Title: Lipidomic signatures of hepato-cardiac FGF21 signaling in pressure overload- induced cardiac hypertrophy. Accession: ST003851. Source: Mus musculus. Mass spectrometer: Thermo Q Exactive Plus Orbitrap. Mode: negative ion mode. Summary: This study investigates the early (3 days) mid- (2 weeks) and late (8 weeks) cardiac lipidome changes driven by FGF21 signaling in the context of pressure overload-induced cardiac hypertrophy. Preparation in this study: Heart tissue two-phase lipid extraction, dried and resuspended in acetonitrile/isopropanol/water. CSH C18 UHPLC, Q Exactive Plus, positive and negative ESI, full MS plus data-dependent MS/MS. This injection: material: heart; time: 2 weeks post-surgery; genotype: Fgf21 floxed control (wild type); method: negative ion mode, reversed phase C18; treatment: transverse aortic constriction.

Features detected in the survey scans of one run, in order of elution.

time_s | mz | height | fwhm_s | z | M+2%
318 | 259.0010 | 1.7e5 | 62 | - | -
318 | 245.0041 | 7.5e4 | 6 | - | -
318 | 336.9935 | 7.4e4 | 69 | - | -
318 | 212.9968 | 7.3e4 | 9 | - | -
318 | 224.9979 | 6.6e4 | 64 | - | -
319 | 890.5918 | 8.6e4 | 4 | - | -
319 | 353.0047 | 7.4e4 | 75 | - | -
319 | 377.0250 | 6.9e4 | 27 | - | -
319 | 523.0402 | 6.7e4 | 52 | - | -
319 | 195.0065 | 6.6e4 | 45 | - | -
320 | 437.0234 | 1.1e5 | 62 | - | -
320 | 501.0364 | 1.1e5 | 14 | - | -
320 | 519.0267 | 9.4e4 | 25 | - | -
320 | 287.0127 | 8.2e4 | 74 | - | -
320 | 403.0214 | 8.1e4 | 28 | - | -
320 | 625.0310 | 6.6e4 | 9 | - | -
320 | 595.0402 | 6.5e4 | 21 | - | -
320 | 407.0153 | 6.5e4 | 7 | - | -
320 | 891.5506 | 1.2e5 | 14 | 1 | -
320 | 812.5457 | 1.1e5 | 8 | - | -
320 | 335.0142 | 8.0e4 | 15 | - | -
320 | 158.8918 | 7.5e4 | 9 | - | -
320 | 367.0039 | 7.5e4 | 29 | - | -
320 | 635.0538 | 6.4e4 | 29 | - | -
321 | 1024.4929 | 3.3e5 | 16 | 1 | -
321 | 159.8926 | 1.3e5 | 8 | - | -
321 | 255.0061 | 8.2e4 | 101 | - | -
321 | 399.0101 | 6.6e4 | 58 | - | -
322 | 173.9250 | 2.3e5 | 11 | - | -
322 | 942.5490 | 2.0e5 | 11 | - | -
322 | 796.5134 | 1.4e5 | 7 | - | -
322 | 204.9395 | 1.3e5 | 18 | - | -
322 | 383.0153 | 1.1e5 | 28 | - | -
322 | 399.0269 | 1.1e5 | 32 | - | -
322 | 201.9399 | 9.7e4 | 11 | - | -
322 | 579.0279 | 9.5e4 | 32 | - | -
322 | 180.9723 | 8.3e4 | 27 | - | -
322 | 509.0243 | 7.9e4 | 38 | - | -
322 | 293.0059 | 7.8e4 | 8 | - | -
322 | 505.0118 | 7.3e4 | 45 | - | -
322 | 873.7120 | 7.1e4 | 4 | - | -
322 | 228.9917 | 6.8e4 | 9 | - | -
322 | 431.0329 | 6.5e4 | 7 | - | -
323 | 815.5443 | 3.2e5 | 8 | - | -
323 | 832.5145 | 3.0e5 | 26 | - | -
323 | 160.8914 | 1.5e5 | 8 | - | -
323 | 990.5441 | 1.2e5 | 9 | - | -
323 | 545.0251 | 1.0e5 | 5 | - | -
323 | 459.0277 | 9.1e4 | 11 | - | -
323 | 245.0039 | 9.0e4 | 7 | - | -
323 | 161.8928 | 8.4e4 | 8 | - | -
323 | 413.0060 | 8.4e4 | 95 | - | -
323 | 220.8867 | 8.2e4 | 10 | - | -
323 | 190.9927 | 8.1e4 | 59 | - | -
323 | 583.0399 | 8.0e4 | 102 | - | -
323 | 271.0211 | 7.8e4 | 21 | - | -
323 | 451.0216 | 7.4e4 | 14 | - | -
323 | 541.0310 | 7.4e4 | 77 | - | -
323 | 619.0214 | 7.0e4 | 49 | - | -
323 | 253.0104 | 6.5e4 | 55 | - | -
323 | 762.5092 | 4.0e5 | 4 | 1 | -
323 | 373.0111 | 1.2e5 | 109 | - | -
323 | 183.0064 | 9.7e4 | 19 | - | -
323 | 483.0089 | 8.2e4 | 41 | - | -
323 | 411.0270 | 7.7e4 | 18 | - | -
323 | 182.9864 | 7.4e4 | 104 | - | -
324 | 355.0203 | 2.0e5 | 55 | - | -
324 | 202.9387 | 1.2e5 | 9 | - | -
324 | 156.8935 | 1.0e5 | 13 | - | -
324 | 515.0152 | 8.3e4 | 106 | - | -
324 | 535.0218 | 8.0e4 | 21 | - | -
324 | 597.0555 | 7.9e4 | 66 | - | -
324 | 595.0226 | 7.7e4 | 52 | - | -
324 | 797.5178 | 7.2e4 | 5 | - | -
324 | 449.0436 | 7.2e4 | 34 | - | -
324 | 627.0290 | 6.7e4 | 40 | - | -
324 | 475.0221 | 6.6e4 | 10 | - | -
324 | 988.5382 | 4.0e5 | 11 | 1 | -
324 | 405.0173 | 1.3e5 | 63 | - | -
324 | 337.0298 | 1.2e5 | 51 | - | -
324 | 816.5461 | 1.2e5 | 7 | - | -
324 | 479.0339 | 1.1e5 | 4 | - | -
324 | 395.0155 | 9.6e4 | 29 | - | -
324 | 171.0188 | 8.3e4 | 25 | - | -
324 | 693.0378 | 8.3e4 | 40 | - | -
324 | 491.0341 | 7.7e4 | 100 | - | -
324 | 277.0108 | 7.3e4 | 66 | - | -
324 | 767.0543 | 7.2e4 | 7 | - | -
324 | 481.0300 | 6.8e4 | 52 | - | -
324 | 231.0869 | 6.5e4 | 7 | - | -
325 | 864.5325 | 2.6e5 | 9 | 1 | -
325 | 829.5233 | 2.2e5 | 8 | - | -
325 | 852.5763 | 1.4e5 | 7 | 1 | -
325 | 928.5115 | 1.3e5 | 7 | 1 | -
325 | 187.9772 | 1.3e5 | 25 | - | -
325 | 187.8877 | 9.8e4 | 10 | - | -
325 | 791.5071 | 9.5e4 | 8 | - | -
325 | 231.0081 | 8.3e4 | 9 | - | -
325 | 180.9907 | 7.5e4 | 88 | - | -
325 | 164.8943 | 7.4e4 | 38 | - | -
